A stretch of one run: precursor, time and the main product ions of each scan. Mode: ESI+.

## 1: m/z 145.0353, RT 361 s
62.9297; 7
78.9976; 6
97.0079; 12
104.0088; 4
121.9662; 13
122.0193; 100
145.0352; 21

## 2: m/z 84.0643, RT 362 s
56.0502; 100
70.9990; 7

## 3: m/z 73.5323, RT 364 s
52.6728; 9
56.0502; 100
57.0342; 54
64.5233; 9

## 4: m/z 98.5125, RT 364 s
56.9655; 100

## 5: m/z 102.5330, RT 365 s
56.9655; 100
70.0133; 9
79.0184; 36
88.0236; 21

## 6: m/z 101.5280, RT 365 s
56.9655; 100
70.0131; 15
79.0184; 47
88.0236; 17

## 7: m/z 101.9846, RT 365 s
56.9655; 100
70.0131; 16
79.0184; 50
88.0235; 21

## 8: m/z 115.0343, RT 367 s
69.0704; 80
70.0658; 100

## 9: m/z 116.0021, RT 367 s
56.9654; 12
70.0657; 100
74.0243; 5
88.0762; 5

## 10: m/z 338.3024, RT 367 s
56.9656; 1
84.9604; 1
91.0545; 1
92.1049; 1
338.3036; 100

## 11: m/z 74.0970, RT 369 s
56.0502; 17
57.0342; 11
57.0706; 2
72.5017; 1
74.0969; 100

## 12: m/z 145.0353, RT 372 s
62.9297; 9
78.9975; 6
97.0079; 13
104.0088; 4
121.9662; 18
122.0193; 100
145.0351; 21

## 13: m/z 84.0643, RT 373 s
56.0502; 100
70.9989; 4
71.0023; 7

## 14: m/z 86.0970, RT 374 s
58.0657; 12
69.0341; 12
69.0705; 26
86.0968; 100

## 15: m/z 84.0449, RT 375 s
56.0502; 19
71.0661; 1
71.0697; 2
84.0449; 100

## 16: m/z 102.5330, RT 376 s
56.9655; 100
70.0132; 13
79.0184; 41
88.0235; 24

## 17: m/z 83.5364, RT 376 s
54.3177; 23
56.0502; 100
63.1512; 23
70.4790; 21
77.7458; 22

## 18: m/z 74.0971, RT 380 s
56.0502; 17
57.0343; 7
57.0706; 1
64.0056; 1
74.0970; 100

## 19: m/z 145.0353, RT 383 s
62.9297; 9
78.9975; 7
97.0079; 13
121.9662; 23
122.0193; 100
145.0351; 22

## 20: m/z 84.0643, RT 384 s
56.0502; 100
71.0007; 9

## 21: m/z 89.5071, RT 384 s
61.0292; 13
69.9206; 48
72.0450; 20
72.0813; 100

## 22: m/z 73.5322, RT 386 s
50.4873; 10
53.4256; 11
56.0501; 100
57.0341; 47
71.2967; 21

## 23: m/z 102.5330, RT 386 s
56.9655; 100
70.0131; 10
79.0184; 36
88.0236; 14

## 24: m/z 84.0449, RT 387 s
56.0502; 23
84.0448; 100

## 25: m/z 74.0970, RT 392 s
56.0502; 16
57.0342; 6
57.0706; 2
66.9488; 1
74.0970; 100

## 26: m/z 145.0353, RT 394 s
62.9297; 13
78.9976; 6
97.0079; 14
103.9560; 5
121.9663; 28
122.0193; 100
145.0352; 23

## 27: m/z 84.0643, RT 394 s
56.0502; 100
70.9986; 7
71.0023; 6

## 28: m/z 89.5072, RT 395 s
61.0291; 25
70.0655; 5
72.0451; 6
72.0813; 100

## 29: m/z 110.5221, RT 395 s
56.9655; 14
60.0451; 7
72.9377; 8
77.9992; 13
87.0045; 100
88.0046; 21
88.0235; 12
96.0097; 14
97.0099; 13
99.0139; 5

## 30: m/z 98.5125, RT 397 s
56.9655; 100
71.0698; 5

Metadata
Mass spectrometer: Q Exactive Plus
Method: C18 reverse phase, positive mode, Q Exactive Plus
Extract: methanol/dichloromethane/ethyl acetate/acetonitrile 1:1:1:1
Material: backyard soil
State: CA
Setting: city: San Clemente
Study: Universtiy of Oklahoma USA soils 2019
Tags: soil, citizen science
